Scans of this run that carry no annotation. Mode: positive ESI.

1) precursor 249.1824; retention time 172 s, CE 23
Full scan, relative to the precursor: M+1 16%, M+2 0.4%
Ion m/z	norm. int.
249.1823	100
248.9548	1

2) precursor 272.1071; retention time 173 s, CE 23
Ion m/z	norm. int.
272.1072	100
189.2357	5
164.8641	6
74.9935	5

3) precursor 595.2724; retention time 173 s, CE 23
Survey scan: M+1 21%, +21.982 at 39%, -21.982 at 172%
Ion m/z	norm. int.
595.2716	100
527.0853	4
524.4405	4
521.1993	9
481.7083	4
338.3925	4

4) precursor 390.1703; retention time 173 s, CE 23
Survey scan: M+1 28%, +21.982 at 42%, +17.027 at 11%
Ion m/z	norm. int.
288.7827	35
268.0970	100
264.2701	35
188.9808	40
172.1543	32
165.1796	36
119.9046	35
105.0335	40

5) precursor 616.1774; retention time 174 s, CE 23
Ion m/z	norm. int.
616.1755	100
543.0686	6
452.8593	5
117.0908	6
109.8652	6
95.9759	7

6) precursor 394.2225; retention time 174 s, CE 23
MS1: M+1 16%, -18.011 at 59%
Ion m/z	norm. int.
349.7544	91
203.1211	100
106.9760	92
59.9979	89

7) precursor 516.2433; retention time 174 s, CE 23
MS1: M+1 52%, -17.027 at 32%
Ion m/z	norm. int.
516.2430	100
473.2296	3
333.8003	3
242.0453	3
141.8137	3
140.0128	3
139.0051	3
120.1070	3

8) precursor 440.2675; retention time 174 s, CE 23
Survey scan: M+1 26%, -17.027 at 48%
Ion m/z	norm. int.
311.1292	100
301.8654	68
256.2601	62
203.0710	67
151.8271	56
132.8646	58
73.8974	65

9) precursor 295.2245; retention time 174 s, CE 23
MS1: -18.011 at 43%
Ion m/z	norm. int.
295.2254	100
277.2155	13
233.0836	11
185.1324	10
152.9413	9
102.0594	9
86.8989	9
57.9254	9
56.0735	8

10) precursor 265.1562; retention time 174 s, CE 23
Ion m/z	norm. int.
209.1175	100
119.9426	53
102.0372	46
68.0927	49
52.0466	48

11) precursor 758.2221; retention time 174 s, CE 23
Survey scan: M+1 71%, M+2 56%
Ion m/z	norm. int.
758.2225	8
503.1069	50
429.0881	52
415.0363	29
359.0286	32
355.0703	40
341.0190	7
300.0629	4
299.0617	100
295.1029	7
281.0511	30
239.0950	15
225.0440	7
221.0845	11
167.0555	11
149.0449	10
107.8757	4
80.9480	10

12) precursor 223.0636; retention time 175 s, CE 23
Ion m/z	norm. int.
223.0636	100
207.0323	9
167.1426	9

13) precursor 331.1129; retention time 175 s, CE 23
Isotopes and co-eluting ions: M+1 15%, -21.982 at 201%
Ion m/z	norm. int.
331.1132	100
231.0615	8
150.1929	7
98.8573	8
62.9817	31
50.0669	6

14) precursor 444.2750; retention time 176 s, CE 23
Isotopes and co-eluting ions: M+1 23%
Ion m/z	norm. int.
394.3109	82
324.8715	84
162.9266	87
102.8701	86
91.0602	90
80.9478	100
57.9601	82
54.9902	82

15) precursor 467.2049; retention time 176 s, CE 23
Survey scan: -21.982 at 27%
Ion m/z	norm. int.
467.2041	100
414.8063	8
319.7481	8
83.0359	8
55.0308	7

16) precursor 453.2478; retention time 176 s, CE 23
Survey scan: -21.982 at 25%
Ion m/z	norm. int.
380.9795	83
329.1400	75
264.3071	74
177.1154	65
112.8696	65
103.0426	68
80.9479	100

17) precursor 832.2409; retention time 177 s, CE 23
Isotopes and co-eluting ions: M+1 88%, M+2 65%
Ion m/z	norm. int.
764.5975	10
670.2314	11
557.6929	11
503.1071	10
415.0365	11
359.0295	10
355.0700	100
299.0623	37
281.0497	11
239.0953	31
221.0846	19
164.0313	10
100.0505	9

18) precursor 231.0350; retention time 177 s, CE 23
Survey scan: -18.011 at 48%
Ion m/z	norm. int.
231.0352	100
217.0198	78
58.9075	20
57.8982	18

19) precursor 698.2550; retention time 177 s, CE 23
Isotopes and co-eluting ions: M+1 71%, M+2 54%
Ion m/z	norm. int.
655.0267	50
534.9153	51
369.1231	87
339.7716	41
295.1016	100
239.0953	78
228.0972	45
221.0853	77
80.9478	65

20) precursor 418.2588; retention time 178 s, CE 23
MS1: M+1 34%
Ion m/z	norm. int.
282.9051	91
261.2909	93
253.1186	93
147.0119	83
142.1042	85
86.9730	88
86.8824	98
75.0399	95
66.9578	86
66.9556	88
53.0658	100

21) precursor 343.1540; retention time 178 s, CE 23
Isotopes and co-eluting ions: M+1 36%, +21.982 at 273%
Ion m/z	norm. int.
336.3031	100
335.0173	87
319.8307	88
103.0151	82
56.9703	93

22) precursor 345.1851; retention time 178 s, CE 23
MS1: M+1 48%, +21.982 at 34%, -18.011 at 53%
Ion m/z	norm. int.
343.0004	87
297.8128	91
259.7812	84
251.1416	86
232.9285	89
223.1426	85
200.0016	100
173.8150	87
159.1097	92
150.0100	93
105.8453	83
52.9519	96

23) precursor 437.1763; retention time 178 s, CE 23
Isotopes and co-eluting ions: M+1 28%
Ion m/z	norm. int.
437.1758	100
299.8824	5
124.8476	5
80.9478	6
71.9881	6
50.0266	6

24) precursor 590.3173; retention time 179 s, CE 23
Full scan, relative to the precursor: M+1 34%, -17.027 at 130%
Ion m/z	norm. int.
338.1725	91
320.1047	96
300.8131	88
269.1020	88
168.9323	95
164.1687	96
121.0893	100
71.9046	93

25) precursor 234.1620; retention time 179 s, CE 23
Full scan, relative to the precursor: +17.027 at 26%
Ion m/z	norm. int.
234.1618	100
198.1852	11
181.1589	13
163.1482	12
91.9406	7
82.0859	9
74.8914	8

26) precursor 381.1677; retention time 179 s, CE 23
Ion m/z	norm. int.
381.1682	100
155.9101	8
144.2496	8
118.6212	9
103.4865	8
88.3870	7
80.5963	8
62.1474	8
59.6455	8
58.7849	7
58.2724	7
58.1250	7
56.3858	8

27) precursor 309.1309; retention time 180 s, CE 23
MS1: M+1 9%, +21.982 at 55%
Ion m/z	norm. int.
309.1304	100
278.1045	3
265.1419	4
231.1166	5
207.0594	4
174.0583	6
85.0097	4
62.0547	4

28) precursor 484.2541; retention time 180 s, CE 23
Ion m/z	norm. int.
260.9616	100
242.8839	71
222.1019	84
82.8941	74

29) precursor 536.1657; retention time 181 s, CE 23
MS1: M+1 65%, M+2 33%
Ion m/z	norm. int.
502.0318	20
421.2624	19
415.0359	38
359.0291	21
299.0617	100
281.0484	24
199.1022	20
173.8093	21
137.8464	22
131.0193	18
80.9481	18

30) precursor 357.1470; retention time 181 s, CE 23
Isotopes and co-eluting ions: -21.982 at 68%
Ion m/z	norm. int.
357.1472	100
315.7391	10
287.0073	21
202.0027	9

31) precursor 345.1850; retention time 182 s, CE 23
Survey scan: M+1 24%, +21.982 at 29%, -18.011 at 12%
Ion m/z	norm. int.
151.1142	87
124.1604	88
113.0393	100
78.8731	86
51.9476	96

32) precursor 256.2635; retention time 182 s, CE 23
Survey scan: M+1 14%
Ion m/z	norm. int.
256.2634	100

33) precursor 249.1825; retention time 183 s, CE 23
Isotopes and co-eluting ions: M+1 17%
Ion m/z	norm. int.
249.1825	100
202.0657	1

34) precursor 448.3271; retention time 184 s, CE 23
Ion m/z	norm. int.
208.4603	87
199.4358	90
143.4821	77
92.8238	85
80.5556	81
68.4114	100
53.5126	92

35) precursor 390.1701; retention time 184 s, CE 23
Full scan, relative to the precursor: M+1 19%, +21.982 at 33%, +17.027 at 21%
Ion m/z	norm. int.
390.1700	41
371.8102	39
268.0968	100
248.9783	50
192.9927	37
146.0836	51
118.9745	39

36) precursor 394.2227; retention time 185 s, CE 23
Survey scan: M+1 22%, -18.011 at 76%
Ion m/z	norm. int.
127.0701	79
107.8652	84
102.8969	100
83.1069	85

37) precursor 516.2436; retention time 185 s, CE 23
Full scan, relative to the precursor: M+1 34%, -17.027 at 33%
Ion m/z	norm. int.
516.2432	100
267.0162	3
216.8434	3
155.9338	3
72.9371	3

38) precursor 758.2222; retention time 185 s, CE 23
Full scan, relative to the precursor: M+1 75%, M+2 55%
Ion m/z	norm. int.
758.2273	5
503.1075	49
429.0887	53
425.3884	4
415.0368	39
359.0287	28
355.0700	27
341.0180	11
303.2517	4
299.0617	100
295.1032	9
281.0508	28
239.0952	13
225.0435	6
221.0840	9
167.0556	7
149.0451	8
80.9480	9

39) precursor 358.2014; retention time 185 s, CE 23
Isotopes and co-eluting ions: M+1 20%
Ion m/z	norm. int.
83.9983	100

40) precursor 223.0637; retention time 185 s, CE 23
Ion m/z	norm. int.
223.0638	100
178.1389	7
149.8298	6
127.8746	6

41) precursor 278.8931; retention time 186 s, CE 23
Ion m/z	norm. int.
261.2201	51
147.8513	29
80.9479	100

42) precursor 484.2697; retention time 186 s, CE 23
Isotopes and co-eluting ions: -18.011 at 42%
Ion m/z	norm. int.
484.2755	100
424.8892	53
354.1878	49
320.9121	52
230.8283	48
189.1774	46
141.0049	50
103.8531	47

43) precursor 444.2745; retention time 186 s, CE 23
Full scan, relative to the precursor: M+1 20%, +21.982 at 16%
Ion m/z	norm. int.
406.1661	89
279.0724	100
230.9059	94
218.7499	91
198.8111	85
121.9679	85
61.9042	91

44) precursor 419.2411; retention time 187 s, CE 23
Ion m/z	norm. int.
419.2413	100
182.9511	12
108.9224	13
50.9973	11

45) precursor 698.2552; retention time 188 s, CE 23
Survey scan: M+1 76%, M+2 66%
Ion m/z	norm. int.
629.9005	37
369.1233	56
320.1203	35
299.0625	46
295.1036	96
295.0804	33
239.0956	100
162.1529	33
82.9448	40
80.9478	42

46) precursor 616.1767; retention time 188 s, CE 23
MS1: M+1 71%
Ion m/z	norm. int.
616.1774	100
472.0936	6
432.9447	7
133.0866	7

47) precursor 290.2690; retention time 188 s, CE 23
Ion m/z	norm. int.
290.2689	100
276.9866	8
135.0867	3

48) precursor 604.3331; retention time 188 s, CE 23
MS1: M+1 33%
Ion m/z	norm. int.
303.2674	74
167.0431	81
152.6022	92
128.5378	100
104.6395	84
104.3255	83

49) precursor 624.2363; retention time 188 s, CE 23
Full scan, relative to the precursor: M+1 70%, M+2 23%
Ion m/z	norm. int.
529.2097	77
295.1028	100
113.1316	74
89.1241	75
86.0379	74

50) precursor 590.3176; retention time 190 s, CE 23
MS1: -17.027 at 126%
Ion m/z	norm. int.
324.9597	97
267.2014	97
128.0979	77
94.0518	100

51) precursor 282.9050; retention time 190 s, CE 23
Ion m/z	norm. int.
236.2793	96
179.2255	93
53.0313	100
52.0104	87

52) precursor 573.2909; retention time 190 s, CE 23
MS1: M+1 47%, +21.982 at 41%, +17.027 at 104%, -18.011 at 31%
Ion m/z	norm. int.
190.8052	96
133.9768	98
117.8635	83
97.0492	89
91.9453	86
80.9476	100

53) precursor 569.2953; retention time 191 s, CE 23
Ion m/z	norm. int.
213.2410	93
158.1720	100
95.8769	100
72.8772	93

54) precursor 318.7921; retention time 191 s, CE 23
Ion m/z	norm. int.
305.0175	100

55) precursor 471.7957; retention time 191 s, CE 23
Ion m/z	norm. int.
232.0660	58
223.1944	63
202.0888	100
146.8941	72
86.9862	64
70.0017	55
65.0135	59

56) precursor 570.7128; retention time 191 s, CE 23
Ion m/z	norm. int.
394.7111	99
248.9183	94
143.0642	100
102.1157	95

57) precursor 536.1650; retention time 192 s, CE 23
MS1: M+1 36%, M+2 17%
Ion m/z	norm. int.
519.1381	31
503.1068	59
359.1448	28
338.8582	33
299.0616	100
281.0500	40
260.8050	28
216.0008	30
212.1125	28
184.2057	29
85.9377	30
66.9044	39

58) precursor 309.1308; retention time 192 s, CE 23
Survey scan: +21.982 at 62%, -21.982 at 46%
Ion m/z	norm. int.
309.1301	100
282.0541	7
280.9636	6
136.8353	7
54.0792	5

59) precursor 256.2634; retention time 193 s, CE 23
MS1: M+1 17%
Ion m/z	norm. int.
256.2633	100

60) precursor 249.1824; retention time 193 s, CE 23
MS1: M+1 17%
Ion m/z	norm. int.
249.1825	100
189.9904	1

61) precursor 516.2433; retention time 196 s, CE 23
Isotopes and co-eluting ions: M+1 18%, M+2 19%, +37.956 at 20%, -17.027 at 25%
Ion m/z	norm. int.
516.2431	100
415.4929	5
147.8931	6
141.0971	6
121.0648	5
118.1200	5

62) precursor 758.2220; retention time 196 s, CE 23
Ion m/z	norm. int.
758.2195	6
503.1064	45
429.0882	55
415.0363	35
369.1235	4
359.0281	40
355.0696	40
341.0189	12
299.0614	100
295.1029	6
281.0509	33
239.0954	13
225.0432	8
221.0851	11
167.0555	9
149.0450	9
118.8877	5
80.9481	8

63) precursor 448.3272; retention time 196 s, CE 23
Ion m/z	norm. int.
344.8507	100
122.0949	86
108.9602	93
65.0781	98

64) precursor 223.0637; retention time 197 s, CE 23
Ion m/z	norm. int.
223.0635	100
160.1304	7
145.0646	10
126.9748	7
75.8751	7

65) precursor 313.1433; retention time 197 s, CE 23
Ion m/z	norm. int.
237.1800	79
223.5686	100
153.2705	83
152.5057	79
142.7299	78
80.7231	77
69.7162	86
51.1235	75

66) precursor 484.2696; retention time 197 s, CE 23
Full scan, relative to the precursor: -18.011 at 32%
Ion m/z	norm. int.
484.2744	100
468.7908	39
405.4277	36
361.8549	43
313.9617	41
101.8998	41

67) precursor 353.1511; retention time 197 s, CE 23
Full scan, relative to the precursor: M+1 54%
Ion m/z	norm. int.
353.1523	100
167.9496	12
163.8998	12
110.0113	11
103.1238	12
83.8933	13

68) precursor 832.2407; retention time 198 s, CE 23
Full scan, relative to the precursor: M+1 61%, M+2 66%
Ion m/z	norm. int.
519.4980	8
490.0890	8
441.4428	9
429.0894	20
359.0296	13
355.0702	100
299.0617	32
281.0497	11
239.0946	14
230.0587	8
221.0842	16
147.9579	8
110.8730	8
104.9191	8

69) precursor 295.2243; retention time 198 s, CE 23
Ion m/z	norm. int.
295.2248	100
272.0090	10
217.1012	42
200.2411	13
123.0711	9
77.1098	12
70.0312	10

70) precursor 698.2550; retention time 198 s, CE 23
Ion m/z	norm. int.
518.2704	37
366.3698	42
295.1029	72
245.9388	40
239.0949	81
221.0850	100
93.9375	33
80.9480	74

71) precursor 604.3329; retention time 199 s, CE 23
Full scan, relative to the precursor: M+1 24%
Ion m/z	norm. int.
509.0932	89
457.8957	88
300.8919	100
185.0582	88

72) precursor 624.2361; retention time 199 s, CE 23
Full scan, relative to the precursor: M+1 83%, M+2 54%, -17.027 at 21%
Ion m/z	norm. int.
602.5057	86
592.0767	87
295.1030	95
104.9552	94
80.9482	100
71.0662	80

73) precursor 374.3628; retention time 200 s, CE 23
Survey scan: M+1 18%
Ion m/z	norm. int.
374.3632	100
333.9526	3
223.7869	3
171.1781	3
163.1287	3
134.1173	3
134.0717	3
80.0296	3
66.0701	2

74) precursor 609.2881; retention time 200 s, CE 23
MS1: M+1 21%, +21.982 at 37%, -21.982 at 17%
Ion m/z	norm. int.
609.2881	100
577.2628	9
560.2829	5
492.1601	5
437.2057	5
423.0090	5
394.9792	6
355.0696	23
299.0615	9
155.8800	4
64.9665	5

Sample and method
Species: Homo sapiens
Acquired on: Thermo Orbitrap Exploris 240
Preparation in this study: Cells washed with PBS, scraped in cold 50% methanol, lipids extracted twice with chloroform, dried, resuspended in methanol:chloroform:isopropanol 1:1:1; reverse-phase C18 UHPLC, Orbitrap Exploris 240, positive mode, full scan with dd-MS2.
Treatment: HCMV infection (TB40/E-GFP)
Time: 72 hours post infection
Strain: HFF-hTERT fibroblasts
Material: cultured fibroblast cells
Dataset: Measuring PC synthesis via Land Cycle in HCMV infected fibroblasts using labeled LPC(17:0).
